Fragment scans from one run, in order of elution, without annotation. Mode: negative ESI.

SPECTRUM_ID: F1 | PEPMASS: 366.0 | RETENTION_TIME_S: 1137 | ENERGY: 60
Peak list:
66.0 ... 41.5
77.3 ... 40.9
77.3 ... 58.0
77.3 ... 54.9
93.6 ... 45.8
93.6 ... 68.2
93.6 ... 47.1
100.0 ... 35.0
101.6 ... 46.8
101.6 ... 42.3
101.6 ... 39.6
105.8 ... 89.6
105.8 ... 44.4
108.0 ... 32.9
115.5 ... 60.9
115.5 ... 100.0
115.5 ... 57.6
146.2 ... 42.2
146.2 ... 89.6
146.2 ... 51.1
166.9 ... 43.8
169.0 ... 30.9
191.0 ... 41.2
307.1 ... 50.8
349.2 ... 33.5

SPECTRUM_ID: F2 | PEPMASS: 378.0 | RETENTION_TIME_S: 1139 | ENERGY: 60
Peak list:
66.0 ... 6.4
77.3 ... 6.8
93.6 ... 7.6
101.6 ... 6.7
105.8 ... 8.8
108.0 ... 6.4
115.5 ... 7.6
115.5 ... 10.1
146.2 ... 10.0
169.0 ... 11.8
175.0 ... 100.0
374.3 ... 5.9

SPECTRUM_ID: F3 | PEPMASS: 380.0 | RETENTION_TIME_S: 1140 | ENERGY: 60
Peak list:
66.0 ... 6.0
77.3 ... 8.0
93.6 ... 9.7
100.0 ... 5.7
101.6 ... 8.8
105.8 ... 12.5
108.0 ... 4.9
115.5 ... 13.6
146.2 ... 13.2
175.0 ... 100.0
191.0 ... 5.5
374.3 ... 6.5

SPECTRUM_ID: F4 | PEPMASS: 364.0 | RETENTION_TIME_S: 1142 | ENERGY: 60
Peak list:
77.3 ... 33.9
77.3 ... 32.2
77.3 ... 31.8
93.6 ... 30.9
93.6 ... 43.9
93.6 ... 33.5
96.9 ... 26.6
101.6 ... 40.8
101.6 ... 38.5
105.8 ... 33.3
105.8 ... 44.6
108.0 ... 33.3
115.5 ... 33.3
115.5 ... 34.4
115.5 ... 46.4
115.5 ... 31.8
135.9 ... 27.0
146.2 ... 28.8
146.2 ... 37.4
146.2 ... 48.8
146.2 ... 31.3
159.0 ... 63.5
164.9 ... 100.0
166.9 ... 59.1
307.1 ... 34.9
349.2 ... 26.2

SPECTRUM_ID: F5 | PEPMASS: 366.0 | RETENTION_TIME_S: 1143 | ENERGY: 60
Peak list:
66.0 ... 42.6
77.3 ... 56.8
77.3 ... 64.9
77.3 ... 63.9
93.5 ... 55.2
93.6 ... 74.5
93.6 ... 62.4
100.0 ... 41.7
101.6 ... 64.8
101.6 ... 44.3
105.8 ... 46.3
105.8 ... 100.0
105.8 ... 56.3
108.0 ... 43.1
115.5 ... 76.3
115.5 ... 93.9
115.5 ... 72.6
146.2 ... 49.0
146.2 ... 97.6
146.2 ... 57.6
166.9 ... 58.4
175.0 ... 40.2
190.9 ... 38.4
307.1 ... 52.2

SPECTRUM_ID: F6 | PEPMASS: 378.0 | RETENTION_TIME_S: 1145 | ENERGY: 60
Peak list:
66.0 ... 5.3
77.3 ... 6.9
77.3 ... 7.7
77.3 ... 7.9
93.6 ... 7.4
93.6 ... 9.6
93.6 ... 8.7
96.9 ... 5.2
100.0 ... 5.6
101.6 ... 8.3
101.6 ... 7.8
105.8 ... 7.9
105.8 ... 11.5
105.8 ... 7.1
108.0 ... 4.8
115.5 ... 8.9
115.5 ... 12.0
115.5 ... 9.9
146.2 ... 8.1
146.2 ... 12.0
146.2 ... 8.1
169.0 ... 14.3
175.0 ... 100.0
190.9 ... 5.1
374.3 ... 6.7

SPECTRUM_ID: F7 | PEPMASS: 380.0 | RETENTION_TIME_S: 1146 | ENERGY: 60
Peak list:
66.0 ... 5.0
77.3 ... 6.5
86.4 ... 4.5
93.6 ... 8.0
100.0 ... 5.3
101.6 ... 5.3
105.8 ... 10.6
115.5 ... 10.7
146.2 ... 11.5
175.0 ... 100.0
374.3 ... 6.5

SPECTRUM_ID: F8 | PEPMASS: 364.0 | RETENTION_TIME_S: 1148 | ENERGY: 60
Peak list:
66.0 ... 27.3
77.3 ... 33.6
77.3 ... 39.0
77.3 ... 36.9
93.5 ... 29.0
93.6 ... 41.9
93.6 ... 41.1
100.0 ... 30.4
101.6 ... 31.8
101.6 ... 29.0
101.6 ... 32.0
105.8 ... 34.9
105.8 ... 54.9
105.8 ... 30.6
115.5 ... 36.5
115.5 ... 64.9
115.5 ... 43.2
146.2 ... 35.9
146.2 ... 64.8
146.2 ... 39.8
159.0 ... 54.9
164.9 ... 100.0
166.9 ... 51.8
175.0 ... 28.4
307.1 ... 37.6
349.2 ... 30.6

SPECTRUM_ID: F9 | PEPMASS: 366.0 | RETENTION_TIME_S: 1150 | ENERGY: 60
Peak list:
66.0 ... 44.9
77.3 ... 37.8
77.3 ... 62.0
77.3 ... 50.3
93.5 ... 37.6
93.6 ... 66.9
93.6 ... 44.8
100.0 ... 39.5
101.6 ... 48.4
101.6 ... 42.0
101.6 ... 49.2
105.8 ... 37.4
105.8 ... 84.2
105.8 ... 43.7
108.0 ... 40.3
115.5 ... 48.8
115.5 ... 94.4
115.5 ... 64.9
146.2 ... 46.0
146.2 ... 100.0
146.2 ... 54.8
166.9 ... 53.6
169.0 ... 35.3
190.9 ... 40.4
307.1 ... 61.1
349.2 ... 39.2

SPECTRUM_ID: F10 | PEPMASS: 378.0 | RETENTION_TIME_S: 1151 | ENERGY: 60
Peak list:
66.0 ... 5.6
77.3 ... 6.6
93.6 ... 8.0
93.6 ... 6.0
100.0 ... 5.4
101.6 ... 6.7
105.8 ... 10.6
108.0 ... 5.1
115.5 ... 12.1
115.5 ... 9.0
146.2 ... 11.9
169.0 ... 16.7
175.0 ... 100.0
190.9 ... 6.0
374.2 ... 7.1

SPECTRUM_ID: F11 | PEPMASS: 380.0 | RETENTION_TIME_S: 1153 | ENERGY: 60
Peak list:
66.0 ... 5.2
77.3 ... 8.0
93.6 ... 7.7
101.6 ... 7.4
105.8 ... 9.4
108.0 ... 4.6
115.5 ... 11.1
146.2 ... 11.1
175.0 ... 100.0
190.9 ... 5.1
374.2 ... 5.5

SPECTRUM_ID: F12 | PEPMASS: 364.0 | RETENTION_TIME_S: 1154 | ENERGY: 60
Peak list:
66.0 ... 26.1
77.3 ... 22.8
93.6 ... 27.4
100.0 ... 21.7
101.6 ... 26.0
105.8 ... 34.0
115.5 ... 29.3
115.5 ... 40.1
115.5 ... 27.1
135.9 ... 21.5
146.2 ... 40.4
159.0 ... 54.2
164.9 ... 100.0
166.9 ... 43.0
307.1 ... 33.3

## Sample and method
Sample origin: Homo sapiens
MS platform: Thermo Scientific LTQ Orbitrap XL
Sample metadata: method: S1P LC-MS/MS; material: serum; clinical group: non-ARDS control; factor: Control
Data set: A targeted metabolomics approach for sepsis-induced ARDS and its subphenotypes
